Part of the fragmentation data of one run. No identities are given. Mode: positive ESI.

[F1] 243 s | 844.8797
strong (>30%): 843.1268 843.3740
medium (5-30%): 211.1431 217.1209 237.1439 390.0618 408.1982 472.2800 516.6087 548.8744 563.2322 567.3157 608.6922 611.7663 675.9117 691.4320 754.7775 773.0291 774.0516 815.3835 826.4615 829.2297 839.1222 839.1625 839.4504 842.4391 842.7078 842.9559

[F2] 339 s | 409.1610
strong (>30%): 409.1601
medium (5-30%): 80.0554 95.0801 133.0947 147.1215 152.0668 175.1480 176.9733 184.0723 194.1174 200.0138 210.0641 219.2055 226.9485 244.9645 248.1546 257.1469 264.9838 289.1088 308.2076 317.2172 320.7925 346.2035 368.8167 371.2142 392.2436 393.3428 394.0962

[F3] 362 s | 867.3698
strong (>30%): 453.1669 454.1693
medium (5-30%): 71.8784 84.0785 126.8941 129.0597 176.0623 275.2096 280.7245 292.9621 310.7400 340.0289 366.1421 390.9893 394.9852 437.1991 455.2234 456.1555 471.2961 536.6810 540.0573 587.0733 659.9861 668.9439 672.9853 744.7628 754.0466 794.9316

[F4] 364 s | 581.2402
strong (>30%): 437.1944 438.1888
medium (5-30%): 132.9870 134.0712 165.1018 176.0859 213.1497 228.9385 251.1764 266.1307 280.1317 285.7223 295.1469 303.1301 318.6742 331.2083 340.2779 364.8306 378.0284 395.2298 412.1074 436.9959 452.9044 455.2130 458.3022 490.1496 512.1318 563.3502

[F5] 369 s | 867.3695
strong (>30%): 453.1671
medium (5-30%): 454.1698 455.1682
weak (<5%): 437.1943 438.1934 452.8534 456.1697

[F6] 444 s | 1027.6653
strong (>30%): 546.3517
medium (5-30%): 104.1057 140.0618 172.0290 242.2347 244.1008 263.0142 405.7646 413.9706 438.3066 461.3502 504.7190 506.3727 513.9247 517.2153 546.4220 546.4841 547.3573 548.3596 562.3371 598.2867 605.5438 677.3815 727.5527 775.2982 881.9642 923.0123 932.5914

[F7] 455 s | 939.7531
strong (>30%): 639.4851 640.4923
medium (5-30%): 341.2042 342.2077 345.2361 357.2320 358.2287 641.4918
weak (<5%): 251.2714 339.2255 343.2266 345.1879 346.2408 349.1511 375.2413 512.2048 637.6122 637.8933 638.3276 639.5823 642.4835 643.4803 644.7852 645.5131

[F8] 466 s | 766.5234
strong (>30%): 184.0716 277.2145 507.4010 508.4050
medium (5-30%): 125.0889 131.0502 167.1441 179.1408 183.9485 185.0772 313.2679 367.7911 426.8130 433.3390 433.9433 438.3106 468.3821 474.3046 532.2096 589.4833 590.4921 602.5242 607.4928 623.4953 627.5330 711.3752 723.4670 764.5915

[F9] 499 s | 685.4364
strong (>30%): 353.2657 354.2683 685.4386
medium (5-30%): 99.0819 152.0061 184.0676 204.1574 225.0398 253.2546 276.2302 325.2849 329.8000 349.1516 350.2668 352.2676 354.1468 355.2712 386.2719 413.8661 426.2515 493.1309 496.2725 496.3720 497.2911 507.2776 542.4619 618.5626 664.4575

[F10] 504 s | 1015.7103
strong (>30%): 685.4358 686.4377
medium (5-30%): 124.9977 199.9831 223.1050 287.1355 341.3056 353.2595 358.1486 358.8524 367.1925 448.1157 479.3143 539.3688 568.5003 603.5245 605.4697 685.6279 686.5797 687.4390 700.8996 704.8153 738.5097 751.5210 835.6367 836.6656 853.7838 864.5341

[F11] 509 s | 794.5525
strong (>30%): 184.0714 341.3071 535.4359 605.5460 606.5488 635.5213
medium (5-30%): 79.0520 95.0837 107.0810 109.0971 114.0896 120.9703 132.0033 146.9773 185.0799 295.2295 351.2563 467.0554 495.4052 536.4260 617.5175 618.5139 636.5220 637.4146 651.5254 652.5429 727.5879 737.4567

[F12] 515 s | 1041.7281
strong (>30%): 685.4333 686.4394
medium (5-30%): 86.0921 325.2131 326.8427 339.0370 350.8548 379.2779 381.2560 394.1173 460.4547 535.5268 564.3904 569.5023 580.0969 669.5051 685.4951 687.4462 689.3918 725.5658 742.7260 781.5388 806.3912 835.6964 842.5361 847.4838 855.5643 900.5286

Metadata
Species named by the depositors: Homo sapiens
Instrument: maXis
Preparation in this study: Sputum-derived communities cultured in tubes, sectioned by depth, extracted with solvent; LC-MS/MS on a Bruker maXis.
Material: sputum culture section
Treatment: tobramycin
Project: 3D WinCF Tubes
Repository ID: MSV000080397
